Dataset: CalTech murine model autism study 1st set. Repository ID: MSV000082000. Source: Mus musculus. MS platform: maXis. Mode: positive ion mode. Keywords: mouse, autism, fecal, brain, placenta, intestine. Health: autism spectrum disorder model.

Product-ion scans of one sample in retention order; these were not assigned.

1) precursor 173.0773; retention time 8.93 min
m/z           Intensität
83.9251       7
105.0683      8
110.9744      5
116.0651      7
131.0554      5
131.9297      15
131.9536      8
133.9262      5
137.9680      18
142.9509      9
146.0810      8
149.0008      7
150.0212      8
151.9385      7
159.9679      5
169.9529      6
173.0775      100

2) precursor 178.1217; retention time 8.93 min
m/z           Intensität
91.0529       8
109.0977      5
119.0476      24
131.0085      10
135.9259      5
153.9392      18
168.9578      4
178.1195      100

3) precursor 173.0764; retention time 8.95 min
m/z           Intensität
126.9720      6
131.9273      33
131.9528      4
132.9621      6
133.0448      5
133.9712      5
148.9982      5
153.9541      5
155.1073      7
156.8859      7
173.0784      100

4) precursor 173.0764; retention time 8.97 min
m/z           Intensität
81.9356       7
100.9391      6
128.1387      10
130.9313      10
137.9664      6
149.9335      7
149.9691      13
150.9727      8
153.9554      12
154.9519      8
155.9689      16
162.0014      5
163.0211      7
165.9658      8
173.0781      100

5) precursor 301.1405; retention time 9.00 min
m/z           Intensität
118.9630      2
136.9290      5
154.9467      3
155.9458      2
173.9128      3
174.9998      2
175.0689      2
175.1506      2
189.0880      2
190.9689      2
192.9575      3
194.9482      2
210.9708      6
213.0899      2
215.8997      2
228.7676      2
228.9781      6
246.9899      3
252.8806      2
253.9931      2
261.0397      3
262.1232      3
267.9641      2
270.1584      3
274.0229      2
276.0042      2
279.0448      2
282.1726      3
299.1815      5
301.1421      100

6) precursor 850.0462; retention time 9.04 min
m/z           Intensität
104.1087      3
122.0283      3
126.0918      4
173.1185      3
175.9868      3
245.9426      3
248.9081      5
301.1234      3
309.2248      4
309.9459      4
319.9320      4
328.9692      4
350.9337      3
429.9433      4
441.9939      4
449.0632      3
515.3117      5
536.6854      3
563.9666      6
635.9627      3
675.9895      8
677.9813      4
695.9841      6
714.5845      4
716.3570      3
717.8143      4
767.0323      4
786.8934      3
803.9276      4
807.9996      100
809.0020      17
842.4445      4
847.4714      5
848.4438      3
848.5203      5
850.0436      26

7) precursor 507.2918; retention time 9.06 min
m/z           Intensität
97.1021       4
104.1026      4
120.0147      5
122.0264      15
131.9879      3
151.9828      10
154.0678      3
177.9994      4
195.0228      4
227.2000      3
241.0281      27
242.0348      3
243.0295      7
256.8615      2
265.2612      3
267.2590      2
299.1563      3
313.2708      2
336.2897      6
339.2885      16
341.3093      4
376.9560      3
386.2678      13
388.2303      2
388.2814      4
425.2734      3
441.1479      3
460.1637      3
461.1557      4
461.1892      3
488.5045      2
503.2492      2
504.3058      4
505.3084      3
505.7532      4
507.2911      100

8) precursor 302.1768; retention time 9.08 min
m/z           Intensität
112.9912      22
113.0993      17
136.9290      38
159.1184      19
167.0430      16
170.8133      14
180.9583      21
184.0706      39
193.1009      14
194.9505      15
210.0819      16
210.9644      14
240.0284      17
240.0690      25
240.1029      100
241.9716      17
244.9054      17
249.8367      13
259.9845      13
260.1835      16
265.2519      16
267.2642      25
277.1754      16
282.1694      45
283.1359      12
285.9914      14
290.7932      18
291.1719      55
291.3563      13
294.0258      10

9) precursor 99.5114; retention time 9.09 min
m/z           Intensität
74.9387       10
78.9972       21
81.9580       8
83.9946       17
87.0043       74
88.0029       83
96.0076       16
97.0096       100
98.0063       16

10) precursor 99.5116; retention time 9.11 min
m/z           Intensität
77.9985       20
78.9973       64
87.0040       20
88.0036       54
88.0190       15
92.0059       16
96.0089       100
97.0080       100
97.9954       38

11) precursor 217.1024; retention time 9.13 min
m/z           Intensität
92.8891       6
98.9729       6
119.0782      10
133.9329      8
133.9708      9
134.9643      7
135.9245      14
151.9430      6
174.9598      13
185.0876      12
190.9885      7
195.9370      6
195.9617      8
200.1026      5
209.0499      5
217.1037      100

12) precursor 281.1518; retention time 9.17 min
m/z           Intensität
83.0845       13
88.0357       13
118.9210      46
128.1394      10
136.9067      14
136.9325      100
145.0601      13
149.0301      13
154.9421      19
172.9525      47
174.9445      11
194.9458      17
197.9182      11
200.8631      12
210.9142      11
210.9646      24
216.9840      17
217.7977      10
221.1980      10
239.1241      13
246.9939      28
257.8996      14
262.1002      10
269.7892      15
270.1490      23
273.9741      11
278.1277      10

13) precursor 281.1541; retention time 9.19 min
m/z           Intensität
83.0837       86
86.0970       38
95.0851       39
112.9882      85
118.9195      43
121.0958      35
124.9987      36
130.9995      32
136.9266      54
154.9418      50
162.9484      41
166.0783      29
184.0707      75
184.7933      45
192.9132      52
206.9934      35
210.9627      29
212.9852      38
218.8793      32
228.9848      100
230.9909      29
231.1138      30
233.9377      38
240.0996      52
246.9916      55
254.9427      30
259.9078      51
261.1355      35
261.2423      38
270.1521      65
278.9515      32

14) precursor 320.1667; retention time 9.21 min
m/z           Intensität
85.0992       33
104.1042      30
112.9913      38
124.0813      26
136.9304      40
162.9448      42
167.0442      24
180.9589      26
181.9685      27
183.0086      28
184.0714      100
219.1085      30
225.1086      24
231.9220      42
249.1501      39
253.8986      33
256.0275      41
269.0036      64
281.9058      38
283.1572      26
284.0274      28
291.0919      26
291.1589      31
299.6726      31
300.1570      27
301.1529      24
310.1569      38
316.0291      27
320.1712      33

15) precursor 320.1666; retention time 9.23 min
m/z           Intensität
136.9138      13
136.9283      13
153.9337      14
162.9448      23
163.8792      28
181.0300      18
184.0716      100
193.1975      21
198.0715      21
210.9728      13
240.0977      23
254.9582      22
257.0276      13
259.0176      13
269.1465      16
274.0073      22
281.7896      32
282.1706      31
287.9506      15
291.1669      29
292.6795      14
296.0552      25
299.6783      52
300.1725      25
303.0945      14
304.0435      19
309.1601      15
310.1213      14
310.6613      15

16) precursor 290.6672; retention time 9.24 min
m/z           Intensität
81.0692       47
82.0149       33
95.0833       30
149.1319      27
156.0267      34
166.0978      39
184.0699      51
185.8978      40
192.9579      81
198.9715      41
201.9269      34
214.9421      54
225.0881      27
230.9358      34
237.9915      100
239.1113      40
240.1065      43
254.9590      39
256.0196      46
258.0196      41
269.9975      31
272.9360      31
276.0201      33
281.9075      39
282.1708      44
286.0257      29

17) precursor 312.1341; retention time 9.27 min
m/z           Intensität
81.0658       43
85.0623       36
95.0840       100
104.1040      31
106.0483      83
117.9807      30
124.1169      30
131.9748      45
154.9348      38
167.0468      31
173.9227      38
184.0752      29
187.9305      32
196.1027      31
199.9390      44
210.9262      36
214.9624      31
227.9374      31
229.9340      47
237.9940      68
240.0977      64
243.9538      31
245.9450      54
262.1079      31
268.2723      46
275.0478      33
281.7611      34
282.9640      31
287.1195      30
287.9492      55
290.1165      36
301.1201      47
302.0282      30
303.9440      35
310.1555      35

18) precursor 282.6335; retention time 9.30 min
m/z           Intensität
88.0386       100
89.0431       9
95.0862       15
106.0473      22
112.9914      7
118.9208      10
125.1241      8
136.0660      10
136.9306      50
154.9435      21
184.0696      15
192.9576      14
196.9525      7
202.1094      10
202.8719      9
210.9723      15
218.8660      7
219.8964      11
228.9740      7
229.9715      7
241.9492      8
242.9065      8
246.9824      7
247.2377      15
251.9968      7
253.9425      8
266.0523      8
267.2626      8
271.1452      7
274.1335      8
281.0779      19

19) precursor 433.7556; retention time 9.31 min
m/z           Intensität
88.0375       31
97.0950       5
99.0434       5
106.0489      19
118.9202      8
124.9964      5
136.9306      25
174.1294      6
182.9482      8
184.0662      8
192.9498      8
210.9680      10
228.9745      28
245.0828      6
267.1565      6
274.9875      5
280.9874      7
282.1494      6
285.2350      8
297.9948      9
301.1093      9
323.2263      8
341.3022      11
357.1494      9
372.1729      5
390.0888      6
391.2590      6
410.7554      6
424.7519      13
431.3939      7
431.7894      8
433.7585      100

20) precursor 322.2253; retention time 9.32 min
m/z           Intensität
83.0849       6
85.0986       4
88.0370       8
101.0585      4
119.9922      4
131.0024      18
136.9301      17
142.1599      5
148.0727      4
149.0092      4
172.9552      5
190.1674      5
192.8998      4
192.9542      8
195.9510      4
210.9690      7
217.1250      4
223.0466      17
229.9812      4
246.9937      5
249.1104      4
268.1567      6
283.1288      4
285.1721      13
285.2460      13
286.0041      6
286.1755      7
291.8908      5
303.1886      16
303.2699      5
304.1822      5
304.2584      4
305.2408      4
310.2428      4
322.2255      100

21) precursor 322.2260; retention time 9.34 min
m/z           Intensität
88.0386       32
130.9990      14
136.9283      16
166.9880      9
172.1225      8
172.9580      9
191.1718      9
192.9261      11
199.0976      11
202.0991      11
205.0322      11
211.8534      10
215.9523      9
217.1192      9
223.0478      14
229.9724      14
237.0397      12
241.9661      7
246.9887      10
249.1519      10
253.9855      9
257.1277      9
267.1700      20
277.0854      7
284.2618      12
285.1668      11
288.0176      8
300.2165      9
301.1447      9
303.1839      22
319.9480      7
320.2247      10
320.3340      9
322.2239      100

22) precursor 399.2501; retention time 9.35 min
m/z           Intensität
83.0799       5
84.0508       6
93.0585       6
128.9818      5
137.0946      6
149.1334      5
160.0847      5
166.0630      5
168.8555      5
184.0563      7
184.0732      10
207.9001      5
226.0049      6
226.9658      6
242.0084      6
253.3068      6
256.0028      6
257.0419      6
267.1654      10
285.1683      7
286.1772      5
306.7357      6
313.7885      6
328.3596      6
337.2007      6
370.7400      7
371.2576      13
379.7704      7
380.2711      11
380.7517      5
388.2408      6
389.2450      13
396.7451      5
397.2210      12
397.3262      17
399.2495      100

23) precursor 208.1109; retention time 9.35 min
m/z           Intensität
79.0744       9
85.0565       7
86.0237       5
91.0544       6
98.9751       9
100.9879      5
105.0710      8
119.0816      6
129.0663      14
131.0027      14
139.0480      7
145.9639      7
149.0132      7
149.0594      12
150.0655      13
159.1139      8
161.9928      9
163.0424      5
163.0729      11
167.0205      7
167.1405      8
171.0071      10
171.0753      9
171.0981      8
176.1198      10
183.9428      8
185.0100      6
208.1096      100

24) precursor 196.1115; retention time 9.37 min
m/z           Intensität
89.0570       11
95.0835       9
97.9651       9
118.0705      11
129.9464      12
129.9945      6
131.0006      25
133.1022      7
135.0418      7
141.9475      8
149.0126      16
153.9480      7
155.9750      17
165.1261      8
167.0206      25
168.0195      10
171.1107      6
177.0810      11
187.1066      13
187.1568      14
190.9843      14
191.9975      7
194.1185      7
196.1105      100

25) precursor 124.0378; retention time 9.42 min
m/z           Intensität
91.0208       1
113.9600      2
115.9641      2
116.9697      2
124.0379      100

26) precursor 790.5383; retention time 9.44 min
m/z           Intensität
107.0863      7
116.0557      6
131.0913      6
135.1163      6
145.0993      10
147.1149      7
148.1173      6
167.0688      9
184.0731      48
188.0232      7
195.0015      10
201.1557      10
244.8875      7
302.9706      7
339.2945      9
353.2929      6
354.2774      13
437.1991      7
438.0580      10
443.4396      7
457.1460      7
458.6571      6
511.2248      7
516.7363      7
546.8071      7
603.5240      18
608.1287      6
617.5574      28
618.5560      16
645.2955      8
649.5183      89
650.5168      51
651.5330      12
788.5237      10
788.6221      27
790.5401      100

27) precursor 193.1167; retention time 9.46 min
m/z           Intensität
89.0471       29
117.9926      24
120.9589      24
133.0252      37
135.0456      100
135.1179      23
149.0159      18
168.9855      23
169.9897      18
193.1180      60

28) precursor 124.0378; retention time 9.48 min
m/z           Intensität
99.9467       2
100.9413      1
113.9605      3
124.0385      100

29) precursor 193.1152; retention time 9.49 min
m/z           Intensität
102.0544      24
107.0507      35
129.0462      28
135.0437      100
136.0748      17
149.9596      33
151.9428      24
151.9705      12
175.0981      35
181.0764      33

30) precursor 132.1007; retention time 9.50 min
m/z           Intensität
78.0123       9
79.0497       4
80.0137       4
86.0975       47
87.0938       9
89.0113       7
90.9003       11
97.0126       15
98.0189       11
111.0198      24
113.9632      17
114.0869      11
120.0232      12
132.0995      100

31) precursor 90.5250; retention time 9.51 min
m/z           Intensität
77.9997       13
78.9974       27
79.0188       22
87.0031       23
88.0027       100
88.0203       27
88.9402       5

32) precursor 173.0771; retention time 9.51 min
m/z           Intensität
125.9617      5
127.9890      9
130.0592      6
130.9419      7
131.9270      6
133.9287      7
134.0341      6
151.9355      14
154.9650      5
155.1008      5
155.9727      7
158.9565      6
173.0755      100

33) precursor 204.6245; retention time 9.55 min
m/z           Intensität
83.0844       4
85.0280       3
86.9710       4
95.0840       6
97.1066       4
98.9734       7
100.9890      4
111.1152      4
112.9916      3
121.1003      12
123.1146      7
125.1273      4
131.0012      55
131.1017      5
135.1195      4
136.1124      6
138.1342      5
145.9642      3
149.0107      59
157.0128      3
163.0267      2
167.0232      19
184.1104      18
186.0748      5
188.1508      4
193.1166      100
194.1251      11
195.1169      6
202.0961      5
202.1238      15

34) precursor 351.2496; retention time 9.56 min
m/z           Intensität
81.0686       1
86.9801       1
100.9903      1
101.0616      1
112.1173      1
113.0296      1
124.1105      1
131.0004      2
133.0340      1
149.0270      1
184.0750      4
187.1188      1
195.1130      2
205.1188      1
206.8896      1
211.1017      1
230.1384      1
256.2657      1
264.2565      1
294.1836      1
308.2348      1
312.1941      2
313.1843      1
322.1848      1
323.0486      1
329.1993      1
330.2017      2
331.1846      2
334.0995      1
343.7893      1
344.3068      1
348.7401      5
349.1786      2
349.2466      12
349.7315      2
351.2493      100

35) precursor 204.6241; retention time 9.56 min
m/z           Intensität
95.0849       4
112.9894      3
115.1110      2
116.9812      2
121.0297      2
121.1015      3
121.9643      2
131.0002      54
135.1153      8
137.1289      2
149.0101      32
149.1301      5
162.0383      2
163.1493      2
163.9647      2
167.0228      13
183.9841      4
184.1092      8
185.1332      4
193.1149      100
202.1255      4

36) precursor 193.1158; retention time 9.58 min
m/z           Intensität
81.0694       31
85.1033       16
98.9767       30
111.1141      36
116.9368      23
130.9995      100
132.0067      18
135.0395      94
137.1412      20
149.0096      48
151.9334      22
166.9852      67
167.0247      45
178.9718      20
184.9894      17
193.1156      83

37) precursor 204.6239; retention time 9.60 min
m/z           Intensität
79.0504       3
81.0712       4
83.0834       3
84.0529       2
85.1012       4
97.0996       3
97.9645       3
111.0801      4
112.9896      6
115.1089      2
121.1002      8
123.1137      3
125.0984      2
125.1275      4
131.0015      30
137.1306      3
147.0450      3
149.0121      29
149.1329      4
150.0141      3
153.1285      3
167.0197      11
182.9800      3
184.1108      11
185.0328      3
187.0018      4
193.0616      4
193.1162      100
197.0654      3

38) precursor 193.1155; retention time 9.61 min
m/z           Intensität
93.0177       27
95.0876       29
98.9754       20
107.9597      23
131.0025      23
132.9649      23
135.0434      42
135.0902      22
145.9616      15
146.9590      17
148.0506      23
149.0122      75
151.9400      17
152.9466      19
159.9746      12
160.9549      15
164.9865      41
166.9802      13
193.1176      100

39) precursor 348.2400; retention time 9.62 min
m/z           Intensität
81.0572       10
116.9846      7
121.0831      7
121.0986      12
125.0916      8
131.0009      10
135.1171      14
146.0573      11
149.1333      15
151.0958      8
153.1304      7
184.0759      9
189.8608      8
193.1193      12
201.8722      6
215.1644      6
217.1565      7
220.2160      11
223.0502      22
230.1336      11
230.9778      9
258.9464      7
261.0873      6
291.2734      6
293.1748      10
311.1880      43
311.2599      11
312.2579      17
326.1247      8
329.2134      7
329.2623      29
330.2707      9
332.2560      10
343.2190      7
346.1969      9
348.2410      100

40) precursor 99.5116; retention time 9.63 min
m/z           Intensität
77.9977       46
78.9984       64
82.0611       18
83.9940       8
87.0053       51
88.0026       96
89.0022       22
96.0080       57
97.0076       100
